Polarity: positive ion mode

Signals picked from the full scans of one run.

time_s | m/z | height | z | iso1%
619 | 304.264 | 7.4e1 | - | -
619 | 178.993 | 4.5e1 | - | -
620 | 415.216 | 5.1e1 | - | -
620 | 181.122 | 1.5e2 | 1 | 15
620 | 147.932 | 9.2e1 | - | -
620 | 293.212 | 4.7e1 | - | -
621 | 140.955 | 5.4e1 | - | -
622 | 477.282 | 1.1e2 | 1 | 21
623 | 381.260 | 6.2e1 | - | -
623 | 186.980 | 6.3e1 | - | -
625 | 316.321 | 1.4e2 | - | -
625 | 133.976 | 6.4e1 | - | -
625 | 149.024 | 4.9e1 | - | -
626 | 125.966 | 4.3e1 | - | -
627 | 138.980 | 1.6e2 | - | -
627 | 452.244 | 5.2e1 | - | -
628 | 304.269 | 6.0e1 | - | -
628 | 492.270 | 6.3e1 | - | -
628 | 142.990 | 5.2e1 | - | -
629 | 243.884 | 6.5e1 | - | -
630 | 929.364 | 4.7e1 | - | -
630 | 929.378 | 4.3e1 | - | -
631 | 243.887 | 6.2e1 | - | -
632 | 477.285 | 9.6e1 | - | -
633 | 928.374 | 5.2e1 | - | -
633 | 304.273 | 7.7e1 | - | -
635 | 243.883 | 6.4e1 | - | -
635 | 623.291 | 5.1e1 | - | -
635 | 928.357 | 4.8e1 | - | -
637 | 140.994 | 8.7e1 | - | -
637 | 113.965 | 4.3e1 | - | -
638 | 415.212 | 4.8e1 | - | -
640 | 186.981 | 7.3e1 | 1 | 14
640 | 140.952 | 5.3e1 | - | -
641 | 100.958 | 4.3e1 | - | -
642 | 140.997 | 7.9e1 | - | -
642 | 149.024 | 5.1e1 | - | -
648 | 140.995 | 8.9e1 | - | -
648 | 316.317 | 4.3e1 | - | -
648 | 316.323 | 4.3e1 | - | -
649 | 672.280 | 4.9e1 | - | -
652 | 408.262 | 5.7e1 | 1 | 36
652 | 673.288 | 4.8e1 | - | -
652 | 112.016 | 2.0e2 | - | -
652 | 139.989 | 8.2e1 | - | -
652 | 408.269 | 5.5e1 | - | -
656 | 479.296 | 5.7e1 | - | -
659 | 674.295 | 4.5e1 | - | -
660 | 243.885 | 8.2e1 | - | -
662 | 457.679 | 1.3e2 | 2 | 39
662 | 408.265 | 6.0e1 | - | -
662 | 391.277 | 4.6e1 | - | -
662 | 912.376 | 4.4e1 | - | -
664 | 672.311 | 1.1e2 | - | -
664 | 673.301 | 1.2e2 | 1 | 34
664 | 186.981 | 7.6e1 | - | -
664 | 111.520 | 6.5e1 | - | -
665 | 705.308 | 5.7e1 | - | -
666 | 140.977 | 5.6e1 | - | -
667 | 140.953 | 6.0e1 | - | -
667 | 137.966 | 4.4e1 | - | -
669 | 674.309 | 4.6e1 | - | -
670 | 101.010 | 8.8e1 | - | -
670 | 101.070 | 5.0e1 | - | -
671 | 686.302 | 4.6e1 | - | -
672 | 133.977 | 6.0e1 | - | -
673 | 101.967 | 7.7e1 | - | -
673 | 177.056 | 5.7e1 | - | -
673 | 408.271 | 5.4e1 | - | -
675 | 149.024 | 4.7e1 | - | -
676 | 521.346 | 1.9e2 | - | -
676 | 408.266 | 6.1e1 | - | -
677 | 140.991 | 1.1e2 | - | -
677 | 147.935 | 1.0e2 | - | -
677 | 479.301 | 7.2e1 | - | -
678 | 243.888 | 9.0e1 | - | -
679 | 705.311 | 4.3e1 | - | -
679 | 100.959 | 4.6e1 | - | -
680 | 147.933 | 9.2e1 | - | -
680 | 457.679 | 7.6e1 | - | -
680 | 353.266 | 4.5e1 | - | -
683 | 154.967 | 4.9e1 | - | -
683 | 243.883 | 8.6e1 | - | -
683 | 689.287 | 4.7e1 | - | -
683 | 249.182 | 4.5e1 | - | -
684 | 599.410 | 4.5e1 | - | -
689 | 100.960 | 4.4e1 | - | -
689 | 139.989 | 7.9e1 | - | -
690 | 245.885 | 4.9e1 | - | -
690 | 140.991 | 9.6e1 | - | -
691 | 101.508 | 1.0e2 | - | -
692 | 145.956 | 1.0e2 | - | -
692 | 140.996 | 8.1e1 | - | -
694 | 599.410 | 4.4e1 | - | -
696 | 142.991 | 4.7e1 | - | -
696 | 154.967 | 5.5e1 | - | -
700 | 186.980 | 7.3e1 | - | -
701 | 133.977 | 5.0e1 | - | -
701 | 140.955 | 4.4e1 | - | -
702 | 140.987 | 1.2e2 | - | -
704 | 397.383 | 8.1e1 | - | -
705 | 100.012 | 1.3e2 | - | -
707 | 133.977 | 5.3e1 | - | -
707 | 142.990 | 4.3e1 | - | -
707 | 186.980 | 6.2e1 | - | -
708 | 186.983 | 6.8e1 | - | -
709 | 397.384 | 8.2e1 | - | -
710 | 149.934 | 9.6e1 | - | -
711 | 365.138 | 4.7e1 | - | -
712 | 583.417 | 4.5e1 | - | -
713 | 599.420 | 4.7e1 | - | -
715 | 243.886 | 9.6e1 | - | -
715 | 140.992 | 1.1e2 | - | -
715 | 203.108 | 7.8e1 | - | -
715 | 262.143 | 6.0e1 | - | -
715 | 276.629 | 5.8e1 | - | -
715 | 245.880 | 4.9e1 | - | -
716 | 145.957 | 9.8e1 | - | -
716 | 277.181 | 2.1e2 | - | -
717 | 147.935 | 1.1e2 | - | -
717 | 111.521 | 5.1e1 | - | -
718 | 140.996 | 8.9e1 | - | -
718 | 186.980 | 5.6e1 | - | -
718 | 278.186 | 4.9e1 | - | -
720 | 154.967 | 4.5e1 | - | -
720 | 154.968 | 5.8e1 | - | -
721 | 140.954 | 4.8e1 | - | -
722 | 133.976 | 5.6e1 | - | -
724 | 182.963 | 1.1e2 | - | -
724 | 186.983 | 7.2e1 | - | -
724 | 673.294 | 5.3e1 | - | -
725 | 365.137 | 4.5e1 | - | -
728 | 245.885 | 4.4e1 | - | -
730 | 673.276 | 5.1e1 | - | -
732 | 703.307 | 5.2e1 | - | -
732 | 243.883 | 6.5e1 | - | -
732 | 542.176 | 5.7e1 | - | -
733 | 480.314 | 4.9e1 | - | -
733 | 262.224 | 4.5e1 | - | -
734 | 277.181 | 1.7e2 | - | -
734 | 244.953 | 1.4e2 | - | -
734 | 605.101 | 7.3e1 | 1 | 30
734 | 448.257 | 2.2e2 | - | -
735 | 893.505 | 2.2e2 | - | -
735 | 507.169 | 8.1e1 | - | -
735 | 397.385 | 4.9e1 | - | -
735 | 269.177 | 5.4e1 | - | -
735 | 253.084 | 4.7e1 | - | -
736 | 492.316 | 4.7e1 | - | -
737 | 111.520 | 5.3e1 | - | -
737 | 403.190 | 4.3e1 | - | -
737 | 485.206 | 8.4e1 | - | -
737 | 705.315 | 5.1e1 | - | -
738 | 951.424 | 1.2e2 | 1 | 47
738 | 603.101 | 9.2e1 | - | -
738 | 309.207 | 7.9e1 | - | -
738 | 498.348 | 7.8e1 | - | -
738 | 703.298 | 4.8e1 | - | -
738 | 470.241 | 6.7e1 | - | -
738 | 895.511 | 5.8e1 | - | -
738 | 449.261 | 5.2e1 | - | -
738 | 243.215 | 4.5e1 | - | -
739 | 719.304 | 5.8e1 | - | -
739 | 261.222 | 2.2e2 | 1 | 25
739 | 705.299 | 4.7e1 | - | -
740 | 252.085 | 9.5e1 | - | -
740 | 542.179 | 7.0e1 | - | -
740 | 949.427 | 2.2e2 | - | -
740 | 894.508 | 1.1e2 | - | -
740 | 337.269 | 8.5e1 | - | -
740 | 687.305 | 5.3e1 | - | -
740 | 269.174 | 4.5e1 | - | -
741 | 244.954 | 1.3e2 | 1 | 9
741 | 276.053 | 8.1e1 | 1 | 19
741 | 229.145 | 4.7e1 | - | -
742 | 279.161 | 1.2e2 | 1 | 22
742 | 219.991 | 4.9e1 | - | -
742 | 383.265 | 4.7e1 | - | -
743 | 686.307 | 4.6e1 | - | -
743 | 542.172 | 6.7e1 | - | -
743 | 205.088 | 6.6e1 | - | -
744 | 381.081 | 4.5e1 | - | -
744 | 673.289 | 1.0e2 | - | -
744 | 656.283 | 4.7e1 | - | -
745 | 638.280 | 1.3e2 | - | -
745 | 243.884 | 7.4e1 | - | -
745 | 205.085 | 5.9e1 | - | -
746 | 276.055 | 8.6e1 | 1 | 25
746 | 689.286 | 7.4e1 | - | -
746 | 583.208 | 7.4e1 | - | -
747 | 671.279 | 8.2e1 | - | -
747 | 689.295 | 7.7e1 | - | -
747 | 705.298 | 5.2e1 | - | -
747 | 294.245 | 4.5e1 | - | -
748 | 285.172 | 1.5e2 | - | -
748 | 686.293 | 4.4e1 | - | -
750 | 383.255 | 4.6e1 | - | -
750 | 705.285 | 4.7e1 | - | -
751 | 673.284 | 6.5e1 | - | -
753 | 184.987 | 1.2e2 | 1 | 11
